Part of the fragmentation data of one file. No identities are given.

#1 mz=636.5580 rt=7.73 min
mz,intensity
634.495,1
636.557,100

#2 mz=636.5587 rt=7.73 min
mz,intensity
634.458,1
634.489,1
634.511,1
636.555,100

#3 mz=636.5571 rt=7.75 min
mz,intensity
634.432,60
634.460,100
634.495,70
634.513,58

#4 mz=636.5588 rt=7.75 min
mz,intensity
634.473,76
634.491,100
634.517,85

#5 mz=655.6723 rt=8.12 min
mz,intensity
271.314,6
289.324,2
619.653,4
637.663,65
655.671,100

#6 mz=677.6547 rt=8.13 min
mz,intensity
677.664,100

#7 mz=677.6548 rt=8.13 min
mz,intensity
431.378,1
675.398,1
675.422,1
675.446,1
677.649,100

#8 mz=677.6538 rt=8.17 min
mz,intensity
675.432,1
677.660,100

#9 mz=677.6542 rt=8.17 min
mz,intensity
675.428,1
677.661,100

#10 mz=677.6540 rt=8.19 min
mz,intensity
677.657,100

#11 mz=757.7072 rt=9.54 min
mz,intensity
512.473,1
757.712,100

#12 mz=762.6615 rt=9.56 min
mz,intensity
762.672,100

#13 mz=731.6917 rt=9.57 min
mz,intensity
486.461,100
500.473,17
729.270,6
729.288,6
729.310,5

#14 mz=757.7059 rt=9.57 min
mz,intensity
222.197,5
500.477,34
511.467,6
512.475,100
512.496,6
755.179,8
755.207,11
755.265,8

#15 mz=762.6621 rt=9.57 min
mz,intensity
762.668,100

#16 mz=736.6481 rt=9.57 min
mz,intensity
507.434,100
734.234,22

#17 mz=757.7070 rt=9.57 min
mz,intensity
222.200,6
500.477,47
511.466,7
511.475,6
512.477,100
739.680,5
755.208,3
755.227,4

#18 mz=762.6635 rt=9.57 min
mz,intensity
760.150,1
762.668,100

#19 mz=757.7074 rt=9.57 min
mz,intensity
512.475,1
757.711,100

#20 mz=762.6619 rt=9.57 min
mz,intensity
762.666,100
762.699,1

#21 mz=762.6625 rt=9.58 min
mz,intensity
762.666,100

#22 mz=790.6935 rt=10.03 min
mz,intensity
790.696,100

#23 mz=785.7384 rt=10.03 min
mz,intensity
500.475,1
540.507,2
785.742,100

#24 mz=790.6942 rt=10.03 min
mz,intensity
561.468,29
561.480,100

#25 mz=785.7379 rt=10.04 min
mz,intensity
785.746,100

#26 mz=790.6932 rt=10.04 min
mz,intensity
790.640,1
790.696,100

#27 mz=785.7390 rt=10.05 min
mz,intensity
540.504,1
785.740,100

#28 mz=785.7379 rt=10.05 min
mz,intensity
540.507,1
785.746,100

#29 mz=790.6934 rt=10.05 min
mz,intensity
790.699,100

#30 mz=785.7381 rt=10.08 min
mz,intensity
250.231,5
500.459,8
500.476,37
539.487,5
539.501,7
540.507,100
783.140,8
783.159,9
783.188,6

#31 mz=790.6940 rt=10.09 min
mz,intensity
790.698,100

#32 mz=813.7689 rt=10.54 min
mz,intensity
540.504,1
813.773,100

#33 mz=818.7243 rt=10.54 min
mz,intensity
561.482,100
816.024,62
816.051,100

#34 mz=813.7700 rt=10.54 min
mz,intensity
222.198,1
539.501,1
540.492,2
540.504,14
556.534,6
795.741,1
795.756,1
811.084,1
811.108,1
813.766,100

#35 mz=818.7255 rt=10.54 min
mz,intensity
818.731,100

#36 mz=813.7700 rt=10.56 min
mz,intensity
540.504,1
813.773,100

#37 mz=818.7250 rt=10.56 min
mz,intensity
818.728,100
818.761,1

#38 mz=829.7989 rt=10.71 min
mz,intensity
829.800,100

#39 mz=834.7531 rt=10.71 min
mz,intensity
834.756,100

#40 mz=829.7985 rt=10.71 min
mz,intensity
523.472,1
570.550,3
811.769,1
829.791,100

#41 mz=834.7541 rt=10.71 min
mz,intensity
592.532,1
832.041,1
834.753,100

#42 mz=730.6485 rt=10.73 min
mz,intensity
330.255,17
332.272,10
338.259,21
339.269,40
355.264,79
374.381,9
375.389,53
376.397,32
707.662,100
707.684,11

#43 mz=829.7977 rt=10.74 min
mz,intensity
570.549,1
829.802,100

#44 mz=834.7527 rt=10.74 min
mz,intensity
834.756,100

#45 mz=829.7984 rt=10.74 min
mz,intensity
570.550,1
829.803,100

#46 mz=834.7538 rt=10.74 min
mz,intensity
834.759,100

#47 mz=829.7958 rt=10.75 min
mz,intensity
523.469,40
569.540,17
570.545,100
570.566,22
827.068,19
827.104,17

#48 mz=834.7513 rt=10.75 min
mz,intensity
834.756,100

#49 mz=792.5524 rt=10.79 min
mz,intensity
651.537,5
651.562,1
792.555,100

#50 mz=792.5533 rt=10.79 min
mz,intensity
341.307,1
464.319,1
616.401,1
651.540,14
656.429,1
696.459,1
792.558,100

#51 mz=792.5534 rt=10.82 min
mz,intensity
341.304,3
464.316,1
616.400,2
651.537,39
656.430,3
792.544,100

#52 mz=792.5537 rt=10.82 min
mz,intensity
341.306,5
464.316,2
616.399,3
651.536,50
656.428,4
696.462,2
792.557,100

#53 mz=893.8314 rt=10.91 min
mz,intensity
594.554,1
893.835,100

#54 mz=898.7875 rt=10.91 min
mz,intensity
875.792,80
875.810,100

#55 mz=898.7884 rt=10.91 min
mz,intensity
615.530,71
875.797,100
875.816,72
895.846,31

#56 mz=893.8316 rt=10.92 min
mz,intensity
893.840,100

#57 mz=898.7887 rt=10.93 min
mz,intensity
875.805,1
898.776,100

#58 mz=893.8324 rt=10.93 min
mz,intensity
594.554,100
608.573,20
875.811,63
890.885,17
890.919,13

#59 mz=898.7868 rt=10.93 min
mz,intensity
875.803,1
898.777,100

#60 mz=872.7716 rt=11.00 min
mz,intensity
872.775,100
